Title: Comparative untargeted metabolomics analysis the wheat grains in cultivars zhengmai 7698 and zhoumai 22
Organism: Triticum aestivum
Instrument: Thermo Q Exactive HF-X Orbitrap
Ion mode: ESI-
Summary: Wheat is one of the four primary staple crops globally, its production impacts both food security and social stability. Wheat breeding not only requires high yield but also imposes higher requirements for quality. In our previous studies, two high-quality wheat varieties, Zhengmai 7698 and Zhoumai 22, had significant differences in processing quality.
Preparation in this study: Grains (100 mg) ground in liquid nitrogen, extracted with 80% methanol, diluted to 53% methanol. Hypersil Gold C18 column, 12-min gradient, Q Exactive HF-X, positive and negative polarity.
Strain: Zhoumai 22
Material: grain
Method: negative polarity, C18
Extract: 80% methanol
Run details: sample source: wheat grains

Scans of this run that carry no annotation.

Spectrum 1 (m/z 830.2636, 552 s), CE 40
168.0430 (144), 216.1461 (999), 245.0883 (110), 279.2339 (619), 280.2390 (467), 281.2491 (559), 282.2543 (447), 300.9826 (216), 472.3179 (106), 565.1287 (115)

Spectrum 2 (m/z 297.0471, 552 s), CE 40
59.9379 (67), 149.0089 (455), 160.9769 (76), 228.9916 (113), 248.9982 (100), 256.9829 (283), 264.9894 (253), 276.9944 (250), 281.0194 (118), 297.0474 (999)

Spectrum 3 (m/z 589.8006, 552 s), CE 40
78.9580 (175), 112.9854 (330), 152.9954 (213), 215.8390 (243), 215.8643 (999), 249.9653 (135), 277.2406 (122), 279.2374 (162), 300.9901 (258), 330.1390 (142)

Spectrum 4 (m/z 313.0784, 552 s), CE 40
74.9895 (253), 91.0209 (999), 93.0007 (111), 252.9923 (82), 264.9875 (61), 267.2752 (56), 272.9983 (66), 293.0071 (64), 297.0531 (41), 300.9927 (236)

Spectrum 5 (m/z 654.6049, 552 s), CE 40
88.9773 (82), 191.9602 (83), 231.1485 (74), 248.0048 (101), 300.9755 (135), 301.0323 (119), 309.3199 (214), 455.4543 (78), 654.6049 (999)

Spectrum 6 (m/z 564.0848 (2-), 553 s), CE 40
78.9578 (79), 213.4490 (95), 213.7532 (50), 213.7733 (55), 213.7940 (25), 224.0690 (71), 279.1994 (26), 279.2328 (821), 301.0021 (35), 504.3097 (999)

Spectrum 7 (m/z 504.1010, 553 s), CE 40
56.0332 (10), 56.0366 (11), 78.9579 (78), 152.9954 (22), 168.0423 (25), 224.0690 (75), 242.0803 (20), 279.2329 (999), 279.3049 (11)

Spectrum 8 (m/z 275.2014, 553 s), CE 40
59.0132 (46), 92.9954 (32), 140.9968 (38), 206.9891 (60), 214.9951 (50), 226.9950 (51), 231.2134 (59), 235.0047 (51), 254.9902 (82), 275.2017 (999)

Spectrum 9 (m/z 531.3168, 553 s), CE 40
279.2370 (674), 300.9661 (529), 301.0076 (999)

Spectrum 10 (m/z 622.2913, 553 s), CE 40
58.4526 (311), 62.4636 (627), 68.1768 (295), 102.9566 (843), 201.4247 (330), 228.7218 (311), 300.9731 (999), 301.0135 (616)

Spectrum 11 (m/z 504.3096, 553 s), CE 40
56.0330 (14), 56.0365 (14), 78.9578 (141), 152.9950 (28), 168.0424 (34), 224.0688 (85), 242.0789 (21), 279.2328 (999), 301.0024 (26), 504.3097 (566)

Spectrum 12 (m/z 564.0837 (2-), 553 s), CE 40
78.9578 (66), 152.9964 (22), 168.0437 (29), 224.0692 (104), 242.0825 (31), 279.1850 (19), 279.2003 (27), 279.2330 (999), 300.9938 (54), 504.3099 (799)

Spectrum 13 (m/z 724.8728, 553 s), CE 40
51.3591 (58), 53.5378 (59), 62.4265 (125), 67.3828 (62), 105.2472 (64), 128.6143 (76), 137.6850 (58), 209.9867 (64), 214.1323 (999), 300.9785 (202)

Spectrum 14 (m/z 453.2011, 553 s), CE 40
112.9844 (999), 180.9722 (232), 185.0799 (31), 206.0581 (43), 223.1503 (64), 248.9603 (388), 256.2349 (43), 301.0035 (30), 316.9472 (48), 453.2015 (463)

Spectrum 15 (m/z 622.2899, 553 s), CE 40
102.9565 (999), 134.9762 (359), 263.1583 (424), 301.0017 (649)

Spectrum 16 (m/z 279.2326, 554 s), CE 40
279.1407 (8), 279.1646 (8), 279.1842 (23), 279.2000 (36), 279.2329 (999)

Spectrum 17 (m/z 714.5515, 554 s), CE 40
59.0129 (59), 78.9579 (149), 89.0236 (33), 140.0121 (50), 152.9966 (54), 255.2329 (726), 279.2007 (25), 279.2330 (999), 300.9993 (82), 452.2838 (38)

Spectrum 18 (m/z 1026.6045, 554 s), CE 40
126.0281 (128), 193.1945 (134), 211.0271 (133), 279.2378 (381), 300.9907 (999), 318.8566 (137), 444.4865 (137), 507.2815 (405), 710.6115 (228), 710.7287 (201)

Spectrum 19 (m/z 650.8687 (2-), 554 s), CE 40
100.9319 (441), 115.9192 (999), 130.9427 (757), 174.9547 (772), 205.4591 (390), 221.6424 (670), 221.6628 (565), 300.9730 (981), 301.0217 (491), 542.7568 (380)

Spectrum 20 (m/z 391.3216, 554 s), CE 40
199.7652 (22), 300.9771 (172), 301.0186 (41), 304.9872 (24), 330.9851 (29), 349.3102 (22), 350.9891 (26), 353.6758 (21), 389.3075 (30), 391.3225 (999)

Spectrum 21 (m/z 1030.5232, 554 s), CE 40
300.9682 (815), 301.0117 (999), 382.2742 (360), 710.3018 (474), 710.4261 (581), 860.6872 (390), 908.5794 (316)

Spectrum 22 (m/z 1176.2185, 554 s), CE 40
96.9917 (82), 102.9864 (93), 112.9855 (137), 213.9749 (579), 214.0015 (999), 267.9188 (94), 300.9774 (320), 324.2821 (106), 787.5547 (114)

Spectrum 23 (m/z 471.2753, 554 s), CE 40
179.0363 (62), 205.0524 (95), 206.0585 (393), 300.9772 (446), 301.0207 (120), 409.3146 (94), 425.2737 (61), 427.3295 (158), 453.2646 (999), 471.2719 (101)

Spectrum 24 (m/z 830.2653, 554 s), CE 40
279.2369 (999), 280.2383 (520), 281.2508 (956), 282.2538 (650), 300.9877 (998)

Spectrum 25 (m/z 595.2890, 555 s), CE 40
78.9579 (271), 96.9685 (61), 152.9950 (343), 241.0117 (160), 279.2331 (398), 279.2685 (14), 300.9900 (73), 315.0493 (56), 415.2267 (24), 595.2899 (999)

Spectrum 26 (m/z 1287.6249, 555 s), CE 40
112.9844 (684), 164.1337 (121), 248.9591 (230), 279.2324 (131), 300.9822 (999), 301.0307 (221), 366.3189 (114), 452.1719 (96), 714.5462 (192), 1283.2024 (119)

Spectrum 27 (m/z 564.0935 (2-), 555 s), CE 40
78.9579 (69), 224.0687 (71), 279.2014 (26), 279.2331 (670), 300.9720 (54), 301.0159 (32), 504.1859 (22), 504.2306 (25), 504.3102 (999), 716.0831 (22)

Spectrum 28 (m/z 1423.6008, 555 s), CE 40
112.9841 (338), 180.9726 (156), 248.9597 (339), 300.9919 (999), 316.9503 (115), 466.6794 (132), 526.1913 (123), 710.2908 (161), 710.4166 (226), 1166.7469 (127)

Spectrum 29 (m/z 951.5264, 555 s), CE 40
215.0836 (999), 248.8551 (82), 300.9798 (235), 440.2208 (92), 951.5383 (191)

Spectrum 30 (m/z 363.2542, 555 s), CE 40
114.9886 (115), 130.9827 (275), 158.9778 (594), 226.9659 (258), 295.2324 (74), 300.9911 (313), 302.9880 (53), 322.9941 (46), 345.2489 (55), 363.2544 (999)

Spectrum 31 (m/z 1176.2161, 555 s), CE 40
112.9861 (271), 114.8756 (320), 300.9687 (791), 301.0121 (999), 316.9531 (364), 629.9984 (306), 630.1377 (243), 710.0685 (377), 770.7574 (278)

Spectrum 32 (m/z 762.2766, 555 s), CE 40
54.0855 (251), 96.0890 (251), 174.9570 (289), 198.0002 (297), 234.9973 (310), 243.1665 (319), 300.9990 (999)

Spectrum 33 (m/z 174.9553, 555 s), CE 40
118.9652 (320), 146.9603 (999), 146.9888 (11), 160.9760 (53), 174.9554 (157)

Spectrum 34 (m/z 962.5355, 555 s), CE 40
72.0074 (324), 112.9854 (899), 145.1685 (376), 237.1539 (355), 300.9678 (690), 301.0092 (999), 452.1414 (362)

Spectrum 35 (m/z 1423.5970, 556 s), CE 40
112.9843 (977), 180.9720 (318), 248.9611 (521), 300.9869 (999), 440.7574 (283), 729.0524 (329), 851.4798 (355), 1060.4957 (381)

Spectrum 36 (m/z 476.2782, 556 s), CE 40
78.9579 (723), 96.9685 (51), 140.0113 (51), 152.9949 (158), 171.0055 (188), 196.0380 (56), 214.0488 (47), 279.2331 (461), 300.9879 (125), 476.2786 (999)

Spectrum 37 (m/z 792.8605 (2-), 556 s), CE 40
112.9840 (455), 116.2927 (211), 151.2297 (205), 169.7031 (216), 187.2040 (205), 300.9682 (746), 301.0110 (999), 710.4521 (531), 814.0308 (243)

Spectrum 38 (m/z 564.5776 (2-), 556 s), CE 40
78.9578 (82), 152.9949 (28), 168.0423 (25), 224.0691 (94), 242.0803 (16), 279.2329 (999), 279.3047 (13), 300.9853 (42), 504.3097 (965), 710.8904 (13)

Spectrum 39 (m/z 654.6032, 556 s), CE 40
70.9937 (95), 80.0058 (83), 118.8624 (86), 149.0230 (87), 159.9093 (93), 300.9828 (610), 309.3218 (173), 654.6044 (999)

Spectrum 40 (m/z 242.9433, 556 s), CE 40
78.9587 (21), 118.9652 (133), 128.9958 (12), 146.9603 (697), 160.9785 (27), 174.9317 (30), 174.9554 (999), 174.9765 (31), 202.9956 (16), 214.1910 (79)

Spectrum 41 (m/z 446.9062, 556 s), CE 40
118.9656 (36), 146.9602 (461), 174.9553 (999), 174.9770 (49), 186.9406 (56), 225.0085 (40), 242.9430 (468), 300.9843 (65), 310.9304 (28), 310.9580 (62)

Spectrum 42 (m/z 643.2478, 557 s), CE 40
78.9584 (95), 152.9964 (240), 233.1156 (73), 279.2334 (794), 301.0024 (345), 386.0638 (75), 507.2732 (999)

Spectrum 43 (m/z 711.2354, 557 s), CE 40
78.9582 (117), 79.0072 (110), 152.9961 (177), 205.9700 (101), 214.8770 (945), 214.9033 (435), 279.2323 (829), 300.9823 (343), 414.4867 (121), 507.2730 (999)

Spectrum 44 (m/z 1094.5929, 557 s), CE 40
112.9692 (100), 202.0834 (87), 202.1070 (87), 212.0183 (88), 279.2373 (336), 300.9808 (999), 438.2945 (106), 446.6761 (88), 507.2815 (327), 714.0286 (351)

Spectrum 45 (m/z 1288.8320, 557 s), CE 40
112.9843 (163), 152.9945 (201), 279.2330 (633), 300.9675 (186), 301.0092 (305), 337.3126 (83), 506.4730 (77), 507.2726 (999), 710.1448 (89), 831.9133 (89)

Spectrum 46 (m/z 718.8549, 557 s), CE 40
55.0619 (393), 232.9629 (316), 289.2376 (286), 300.9958 (999), 374.0856 (304)

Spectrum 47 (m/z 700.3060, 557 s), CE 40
56.2861 (104), 58.2767 (84), 62.5104 (281), 68.7917 (96), 112.9846 (999), 136.6375 (104), 272.3981 (98), 300.9823 (685)

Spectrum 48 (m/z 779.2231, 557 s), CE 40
112.0466 (169), 151.8829 (168), 279.2364 (283), 300.9914 (999), 345.7858 (199), 496.5135 (187)

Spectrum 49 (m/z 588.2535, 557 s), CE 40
78.9585 (119), 112.9843 (190), 140.0120 (58), 196.0392 (96), 248.9627 (81), 255.2331 (999), 300.9733 (158), 301.0159 (100), 452.2781 (734), 520.2657 (266)

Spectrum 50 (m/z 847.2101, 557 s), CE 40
178.0100 (146), 213.7558 (999), 213.7775 (488), 213.8041 (219), 230.1779 (142), 300.9695 (590), 301.0157 (425), 709.7257 (175)

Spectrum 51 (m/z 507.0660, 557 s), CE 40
78.9578 (136), 96.9683 (13), 152.9949 (320), 171.0054 (17), 227.0325 (41), 245.0421 (13), 279.2329 (999), 300.9965 (70)

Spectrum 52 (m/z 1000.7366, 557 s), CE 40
78.9582 (172), 198.0306 (105), 279.2329 (999), 300.9823 (450), 301.0441 (118), 342.1603 (103), 443.7342 (98), 619.6823 (102), 710.8955 (105), 1000.7379 (654)

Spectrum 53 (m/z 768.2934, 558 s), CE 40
78.9578 (193), 112.9857 (111), 168.0438 (47), 279.2331 (999), 280.2362 (459), 281.2485 (396), 300.9875 (218), 470.3053 (26), 710.1824 (79), 756.7764 (30)

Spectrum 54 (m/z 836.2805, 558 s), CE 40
112.9853 (458), 117.1538 (190), 219.7426 (999), 300.9981 (279), 645.6619 (193), 759.4666 (201)

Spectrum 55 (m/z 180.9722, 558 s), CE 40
59.0126 (29), 68.9950 (12), 71.0127 (32), 89.0232 (29), 101.0232 (36), 112.9845 (999), 149.0086 (30), 151.0045 (14), 163.0621 (11), 166.0261 (20)

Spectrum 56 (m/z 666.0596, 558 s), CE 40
99.9255 (89), 181.2270 (44), 184.0423 (189), 214.7506 (387), 214.7769 (185), 301.0097 (114), 546.3257 (53), 657.6668 (51), 666.0604 (999)

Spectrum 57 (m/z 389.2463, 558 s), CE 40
152.9961 (76), 206.0492 (55), 213.7826 (999), 216.9915 (64), 253.2172 (271), 270.1568 (54), 291.9330 (59), 301.0090 (183), 328.9919 (54)

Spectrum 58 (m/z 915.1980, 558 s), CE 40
159.0846 (168), 300.9635 (398), 301.0072 (999), 343.0725 (162), 620.8355 (157), 710.7103 (448), 802.2236 (159)

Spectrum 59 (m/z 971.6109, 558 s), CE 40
100.1112 (115), 105.9840 (115), 255.2328 (659), 286.8021 (105), 300.9902 (999), 428.7280 (121), 452.2820 (563), 710.2587 (262)

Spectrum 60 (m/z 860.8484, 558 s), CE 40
78.9585 (374), 213.7528 (960), 213.7736 (519), 213.8001 (221), 241.0143 (184), 279.2366 (194), 281.2517 (196), 300.9962 (999), 710.2245 (148), 783.5522 (142)
